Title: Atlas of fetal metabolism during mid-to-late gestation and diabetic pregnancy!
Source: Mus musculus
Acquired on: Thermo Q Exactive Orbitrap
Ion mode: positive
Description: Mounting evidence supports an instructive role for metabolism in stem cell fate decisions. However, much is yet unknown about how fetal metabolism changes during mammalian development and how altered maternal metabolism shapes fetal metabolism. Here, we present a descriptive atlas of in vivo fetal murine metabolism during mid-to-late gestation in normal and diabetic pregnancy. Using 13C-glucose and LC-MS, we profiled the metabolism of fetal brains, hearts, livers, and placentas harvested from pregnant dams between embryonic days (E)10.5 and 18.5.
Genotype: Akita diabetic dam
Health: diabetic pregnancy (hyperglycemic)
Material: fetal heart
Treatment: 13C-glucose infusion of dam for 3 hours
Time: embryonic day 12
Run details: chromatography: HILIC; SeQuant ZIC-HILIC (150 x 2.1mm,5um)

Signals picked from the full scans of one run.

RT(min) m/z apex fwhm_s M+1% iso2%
11.11 134.1175 2.6e4 31 - -
11.11 328.0568 2.5e4 18 - -
11.11 306.0926 2.5e4 18 - -
11.11 290.0341 2.1e4 94 - -
11.11 213.1211 1.3e4 35 - -
11.11 356.0054 1.2e4 91 - -
11.11 328.0743 1.2e4 14 - -
11.11 124.0412 1.1e4 135 - -
11.11 402.2261 1.0e4 18 - -
11.11 340.0406 9.9e3 87 - -
11.11 183.9746 8.7e3 84 - -
11.11 175.1441 7.5e3 14 - -
11.11 184.9200 7.5e3 84 - -
11.11 106.9719 7.3e3 80 - -
11.11 227.2001 6.3e3 70 - -
11.11 183.1379 5.2e3 42 - -
11.17 306.0749 7.0e4 21 - -
11.17 168.9459 3.4e4 94 - -
11.17 202.9215 3.2e4 94 - -
11.17 133.0562 1.4e4 14 - -
11.17 239.9319 1.4e4 91 - -
11.17 171.0529 1.2e4 24 - -
11.17 70.0658 8.5e3 17 - -
11.17 252.0626 8.4e3 17 - -
11.17 297.1592 5.7e3 114 - -
11.17 226.9039 5.0e3 56 - -
11.22 115.0868 1.8e5 28 7 -
11.22 155.0789 9.5e4 24 7 -
11.22 344.1843 7.9e4 21 13 -
11.22 146.1651 3.5e4 192 - -
11.22 177.0609 3.2e4 24 - -
11.22 163.1076 3.0e4 32 - -
11.22 424.1013 2.6e4 14 - -
11.22 217.0533 1.5e4 21 - -
11.22 134.0942 1.5e4 28 - -
11.22 195.0590 1.1e4 17 - -
11.22 275.0372 9.4e3 17 - -
11.22 253.0966 8.5e3 24 - -
11.22 177.0865 8.2e3 35 - -
11.22 244.9023 4.8e3 31 - -
11.28 133.1376 1.3e4 24 - -
11.28 215.0761 1.3e4 101 - -
11.28 180.9038 8.7e3 90 - -
11.28 340.0284 8.6e3 87 - -
11.28 140.0212 6.0e3 101 - -
11.34 284.2942 7.0e3 42 - -
11.40 268.8930 1.3e4 83 - -
11.40 174.1488 7.2e3 49 - -
11.40 211.8486 6.9e3 56 - -
11.40 218.8951 5.9e3 87 - -
11.46 223.9540 1.7e4 91 - -
11.52 185.1284 1.4e5 24 19 -
11.52 212.0148 3.3e4 28 - -
11.52 162.9289 2.9e4 97 - -
11.52 311.1993 1.8e4 31 - -
11.52 240.1705 1.3e4 56 - -
11.52 325.1428 8.8e3 558 - -
11.52 226.1796 7.4e3 420 - -
11.52 245.1493 5.6e3 76 - -
11.57 189.1345 2.3e5 24 7 -
11.57 422.0354 2.3e4 17 - -
11.57 277.1987 1.1e4 573 - -
11.57 297.2896 1.1e4 48 - -
11.57 228.1702 1.1e4 31 - -
11.57 242.1574 9.7e3 482 - -
11.57 221.0169 7.3e3 97 - -
11.57 392.2866 7.0e3 104 - -
11.57 273.9596 7.0e3 80 - -
11.57 277.0945 6.9e3 45 - -
11.57 213.1321 6.7e3 24 - -
11.57 274.1757 6.6e3 17 - -
11.57 110.0603 6.0e3 66 - -
11.57 206.1391 5.9e3 72 - -
11.57 198.1489 5.8e3 17 - -
11.57 238.8979 5.7e3 14 - -
11.63 598.0672 1.9e5 21 32 22
11.63 603.0232 8.3e4 17 30 20
11.63 213.0944 4.9e4 52 - -
11.63 405.0088 4.1e4 21 - -
11.63 604.0873 3.7e4 21 - -
11.63 625.0052 3.4e4 21 32 -
11.63 601.0770 2.8e4 21 43 -
11.63 174.1600 1.8e4 31 - -
11.63 606.0329 1.4e4 17 - -
11.63 609.0438 1.3e4 14 - -
11.63 581.0410 1.3e4 14 - -
11.63 646.9867 1.3e4 14 - -
11.63 220.1326 7.2e3 285 - -
11.63 216.1593 6.2e3 48 - -
11.63 216.1956 6.0e3 52 - -
11.63 152.0705 5.7e3 48 - -
11.63 208.1545 4.6e3 34 - -
11.69 212.1768 4.7e4 24 - -
11.69 164.1280 4.6e4 27 - -
11.69 372.2154 4.3e4 21 - -
11.69 183.1101 2.7e4 21 - -
11.69 205.0926 1.5e4 21 - -
11.69 243.1574 1.1e4 17 - -
11.69 297.9599 7.2e3 84 - -
11.69 83.0861 7.1e3 38 - -
11.69 189.1483 7.1e3 191 - -
11.69 111.0807 6.7e3 383 - -
11.69 205.1182 6.7e3 68 - -
11.69 187.1327 5.7e3 73 - -
11.74 184.1332 7.9e3 51 - -
11.74 178.9861 7.1e3 108 - -
11.74 218.1020 5.6e3 69 - -
11.74 188.9415 5.5e3 45 - -
11.74 138.0662 5.4e3 38 - -
11.81 212.0192 2.1e4 21 - -
11.81 209.1287 6.5e3 31 - -
11.86 136.9497 1.1e4 101 - -
11.86 373.9938 7.8e3 24 - -
11.86 232.1905 5.0e3 21 - -
11.86 137.0249 4.9e3 38 - -
11.92 254.1608 1.6e4 42 - -
11.92 184.8889 1.2e4 35 - -
11.92 124.0411 9.5e3 27 - -
11.92 224.8813 5.4e3 14 - -
11.97 212.0122 4.6e4 38 - -
11.97 197.0084 1.1e4 101 - -
11.97 487.2124 1.0e4 21 - -
11.97 210.1128 5.4e3 17 - -
11.97 213.1847 4.5e3 21 - -
12.03 325.1599 8.6e4 27 13 -
12.03 347.1416 2.5e4 28 - -
12.03 140.9714 9.2e3 90 - -
12.03 203.9336 7.1e3 31 - -
12.09 162.9068 1.9e4 41 - -
12.09 238.0914 6.9e3 24 - -
12.09 261.9456 6.1e3 17 - -
12.09 266.9551 5.9e3 28 - -
12.09 334.0014 4.9e3 28 - -
12.15 198.0009 8.9e3 97 - -
12.15 244.9326 7.2e3 21 - -
12.15 139.0753 5.9e3 38 - -
12.21 112.0508 5.1e3 28 - -
12.27 197.1534 5.7e3 101 - -
12.27 184.9659 5.4e3 27 - -
12.32 230.1971 8.8e3 41 - -
12.32 158.1651 7.8e3 76 - -
12.32 150.0265 6.6e3 80 - -
12.32 222.1121 6.0e3 28 - -
12.37 84.0813 3.7e4 14 - -
12.37 249.0668 2.5e4 40 - -
12.37 382.1998 2.2e4 37 - -
12.37 316.1613 1.4e4 34 - -
12.37 166.0862 1.0e4 293 - -
12.37 247.0429 9.6e3 23 - -
12.37 267.0590 9.2e3 33 - -
12.37 147.0805 8.1e3 24 - -
12.37 195.0910 7.6e3 26 - -
12.37 165.0704 7.3e3 413 - -
12.37 211.0723 6.6e3 17 - -
12.37 142.0054 6.3e3 37 - -
12.37 161.0920 5.7e3 74 - -
12.37 199.0965 5.0e3 48 - -
12.44 147.1316 9.5e4 26 - -
12.44 147.1608 5.3e4 26 - -
12.44 231.0689 4.9e4 37 - -
12.44 212.0744 4.6e4 26 - -
12.44 147.1370 3.8e4 17 - -
12.44 147.1009 3.6e4 23 - -
12.44 212.1176 3.3e4 78 - -
12.44 210.1083 3.3e4 26 - -
12.44 147.1205 3.0e4 20 - -
12.44 402.1637 3.0e4 30 - -
12.44 289.0529 2.9e4 34 - -
12.44 423.1821 2.6e4 26 - -
12.44 267.0712 2.5e4 30 - -
12.44 147.1249 2.5e4 20 - -
12.44 147.1223 2.3e4 23 - -
12.44 317.2177 2.1e4 20 - -
12.44 285.0689 1.1e4 30 - -
12.44 271.2263 1.0e4 283 - -
12.44 477.2695 9.9e3 17 - -
12.44 189.0814 7.8e3 20 - -
12.44 170.1287 7.3e3 77 - -
12.44 314.1787 7.0e3 333 - -
12.44 137.1324 7.0e3 483 - -
12.44 124.0407 6.7e3 27 - -
12.44 129.0659 6.3e3 170 - -
12.44 172.1099 5.8e3 57 - -
12.44 127.0867 5.3e3 51 - -
12.49 293.2178 1.6e5 20 14 -
12.49 212.1263 9.5e4 30 8 -
12.49 212.1054 8.7e4 382 - -
12.49 315.1997 6.9e4 20 - -
12.49 213.0944 6.6e4 56 - -
12.49 191.1024 6.0e4 26 - -
12.49 267.1124 5.1e4 30 - -
12.49 337.1815 4.9e4 20 - -
12.49 185.0685 4.8e4 23 - -
12.49 84.0814 4.2e4 16 - -
12.49 359.1637 4.1e4 20 - -
12.49 315.1872 4.0e4 23 - -
12.49 212.1369 3.7e4 40 - -
12.49 226.0859 3.7e4 30 - -
12.49 173.1092 3.3e4 30 - -
12.49 331.1643 3.2e4 20 - -
12.49 129.1023 3.2e4 23 - -
12.49 207.0918 3.1e4 26 - -
12.49 212.1144 3.0e4 34 - -
12.49 212.0504 2.3e4 41 - -
12.49 212.0781 2.3e4 132 - -
12.49 353.1465 2.0e4 20 - -
12.49 225.0519 2.0e4 30 - -
12.49 212.0670 2.0e4 27 - -
12.49 207.0508 2.0e4 30 - -
12.49 340.1888 1.7e4 20 - -
12.49 229.0739 1.7e4 33 - -
12.49 369.0556 1.6e4 30 - -
12.49 186.1236 1.4e4 77 - -
12.49 413.1637 1.4e4 20 - -
12.49 300.1941 1.2e4 20 - -
12.49 380.1697 1.1e4 33 - -
12.49 380.1813 1.1e4 13 - -
12.49 113.0600 1.0e4 315 - -
12.49 159.1239 8.1e3 246 - -
12.49 239.0979 7.9e3 30 - -
12.49 316.2840 7.6e3 92 - -
12.49 347.0736 7.5e3 23 - -
12.49 336.1921 7.5e3 33 - -
12.49 172.1126 7.1e3 20 - -
12.49 201.1234 6.9e3 205 - -
12.49 132.0767 6.4e3 47 - -
12.49 447.3459 6.3e3 84 - -
12.49 115.0949 6.2e3 148 - -
12.49 153.0505 5.8e3 263 - -
12.49 204.1596 5.5e3 91 - -
12.54 212.0617 1.1e5 51 - -
12.54 147.0648 6.7e4 23 - -
12.54 209.0747 5.6e4 33 - -
12.54 147.1337 5.5e4 23 - -
12.54 251.1347 4.7e4 33 13 15
12.54 147.1050 2.8e4 26 - -
12.54 337.1691 2.5e4 23 - -
12.54 311.0349 1.4e4 37 - -
12.54 273.0680 1.3e4 23 - -
12.54 291.0785 1.0e4 20 - -
12.54 112.0759 1.0e4 187 - -
12.54 307.0506 1.0e4 30 - -
12.54 396.1466 8.6e3 23 - -
12.54 315.0382 7.9e3 33 - -
12.54 258.2422 7.4e3 455 - -
12.54 212.3411 7.2e3 13 - -
12.54 250.1011 6.8e3 26 - -
12.54 232.1905 6.4e3 81 - -
12.54 236.0809 6.4e3 54 - -
12.54 363.0458 6.2e3 20 - -
12.54 284.1963 5.9e3 37 - -
12.60 251.1597 1.6e5 23 23 15
12.60 212.1293 1.0e5 47 - -
12.60 257.1797 4.7e4 23 - -
12.60 266.0783 3.5e4 37 - -
12.60 174.1236 2.3e4 23 - -
12.60 147.1272 1.5e4 20 - -
12.60 254.1695 1.4e4 27 - -
12.60 200.1281 1.0e4 599 - -
12.60 187.0963 9.9e3 570 - -
12.60 291.0233 9.7e3 33 - -
12.60 289.0409 8.9e3 26 - -
12.60 187.1076 8.6e3 513 - -
12.60 211.1692 8.1e3 496 - -
12.60 297.0404 8.1e3 33 - -
12.60 200.2009 7.2e3 476 - -
12.60 279.1009 6.4e3 95 - -
12.60 216.1956 6.2e3 125 - -
12.60 244.2267 6.1e3 20 - -
12.60 286.2008 6.1e3 41 - -
12.60 118.0511 5.5e3 117 - -
12.65 147.0911 3.7e4 20 - -
12.65 229.1541 1.4e4 139 - -
12.65 322.0765 1.3e4 14 - -
12.65 174.1488 6.6e3 378 - -
12.71 596.2897 8.2e3 458 - -
12.71 306.1807 4.7e3 30 - -
12.77 212.1771 5.2e4 37 - -
12.77 181.1332 5.3e3 64 - -
12.77 162.9068 5.3e3 43 - -
12.83 238.0915 8.2e3 95 - -
12.88 197.1533 8.1e3 314 - -
12.88 167.0470 6.6e3 74 - -
12.88 342.2013 4.8e3 33 - -
12.93 175.1431 8.5e4 26 7 -
12.93 175.1802 5.8e4 26 - -
12.93 175.0551 4.4e4 23 - -
12.93 212.0104 3.5e4 33 - -
12.93 157.1698 3.2e4 77 - -
12.93 175.1029 2.3e4 30 - -
12.93 175.1312 1.8e4 23 - -
12.93 229.1992 1.1e4 552 - -
12.93 514.4821 9.9e3 201 - -
12.93 128.0707 8.5e3 554 - -
12.93 260.0101 6.6e3 266 - -
12.93 171.1203 6.2e3 297 - -
12.93 406.2217 6.1e3 88 - -
12.93 213.1119 5.5e3 212 - -
12.93 75.0559 5.1e3 16 - -
12.93 118.0908 4.8e3 64 - -
12.99 386.2060 1.0e5 23 14 -
12.99 175.1102 8.7e4 20 - -
12.99 175.1267 6.7e4 26 - -
12.99 180.0442 4.9e4 434 - -
12.99 175.0583 4.3e4 20 - -
12.99 175.1252 3.9e4 30 - -
12.99 137.0707 3.7e4 10 - -
12.99 175.1075 3.2e4 26 - -
12.99 175.1290 2.4e4 30 - -
12.99 175.0863 2.2e4 20 - -
12.99 70.0652 2.0e4 20 - -
12.99 259.0747 1.3e4 23 - -
12.99 201.1156 1.3e4 16 - -
12.99 130.0975 1.2e4 30 - -
12.99 235.0978 1.2e4 23 - -
12.99 353.2062 6.9e3 322 - -
12.99 187.1327 5.8e3 129 - -
12.99 112.0508 5.0e3 33 - -
13.04 197.1007 2.2e5 26 8 -
13.04 176.1163 1.8e5 26 7 -
13.04 219.0825 8.6e4 26 7 -
13.04 123.0404 7.7e4 608 - -
13.04 158.0923 7.0e4 26 - -
13.04 276.1953 4.5e4 659 - -
13.04 238.1143 2.8e4 23 - -
13.04 219.1082 2.3e4 23 - -
13.04 254.0920 2.0e4 30 - -
13.04 295.0770 1.5e4 26 - -
13.04 276.0737 1.2e4 26 - -
13.04 317.0590 1.2e4 20 - -
13.04 179.0905 9.8e3 43 - -
13.04 128.0819 9.4e3 133 - -
13.04 235.0563 8.5e3 23 - -
13.04 284.1962 8.3e3 36 - -
13.04 178.9860 8.1e3 259 - -
13.04 408.1880 7.8e3 16 - -
13.04 277.0727 7.4e3 16 - -
13.04 183.1378 6.8e3 375 - -
13.04 137.0248 6.3e3 137 - -
13.04 331.0015 5.6e3 174 - -
13.04 405.2223 4.7e3 23 - -
13.10 139.0178 1.3e5 598 - -
13.10 237.0808 1.9e4 26 - -
13.10 213.0746 1.2e4 23 - -
13.10 184.9659 8.7e3 92 - -
13.10 113.0712 7.7e3 475 - -
13.10 206.1390 6.3e3 147 - -
13.10 246.9217 5.8e3 47 - -
13.10 143.0484 5.2e3 171 - -
13.10 187.1440 5.1e3 64 - -
13.15 175.1819 2.5e4 23 - -
13.15 125.0379 1.1e4 523 - -
13.15 193.0016 9.1e3 202 - -
13.15 181.1221 8.0e3 336 - -
13.15 216.1593 6.3e3 327 - -
13.15 182.1174 5.8e3 37 - -
13.15 246.2425 4.7e3 81 - -
13.21 212.0645 4.8e4 20 - -
13.21 266.9143 7.0e3 67 - -
13.21 184.1332 6.3e3 314 - -
13.21 164.1362 5.0e3 37 - -
13.26 137.0709 1.8e5 30 8 -
13.26 164.0667 1.3e5 444 11 17
13.26 212.1146 2.8e4 20 - -
13.26 175.1335 2.0e4 26 - -
13.26 336.9143 8.5e3 27 - -
13.26 124.0411 8.3e3 45 - -
13.26 218.1020 5.6e3 30 - -
13.32 212.1314 5.7e4 40 - -
13.32 255.0972 1.8e4 44 - -
13.32 297.2896 7.7e3 108 - -
13.32 180.9039 7.5e3 182 - -
13.32 201.1483 4.5e3 48 - -
13.37 212.0136 3.6e4 34 - -
13.37 230.1745 5.6e3 50 - -
13.37 286.2006 5.1e3 40 - -
13.37 399.1436 4.7e3 42 - -
13.43 212.0585 5.2e4 27 - -
13.43 320.2174 1.8e4 44 25 -
13.43 244.9326 6.9e3 74 - -
13.43 297.1591 6.1e3 89 - -
13.43 198.1489 5.7e3 147 - -
13.43 234.0645 3.6e3 31 - -
13.49 195.9742 5.1e3 59 - -
13.49 188.9415 5.1e3 24 - -
13.49 161.9987 4.8e3 45 - -
13.49 376.0169 4.3e3 34 - -
13.49 80.0500 4.1e3 31 - -
13.55 189.1255 9.9e3 20 - -
13.55 189.1057 9.8e3 28 - -
13.55 189.1231 6.9e3 179 - -
13.55 227.2000 5.7e3 280 - -
13.55 82.0143 4.9e3 49 - -
13.61 211.1165 2.6e4 28 - -
13.61 190.1316 2.0e4 28 - -
13.61 144.1130 1.1e4 24 - -
13.61 400.2227 9.5e3 17 - -
13.61 233.0984 8.9e3 24 - -
13.61 131.0815 4.7e3 17 - -
13.66 212.1384 2.6e4 35 - -
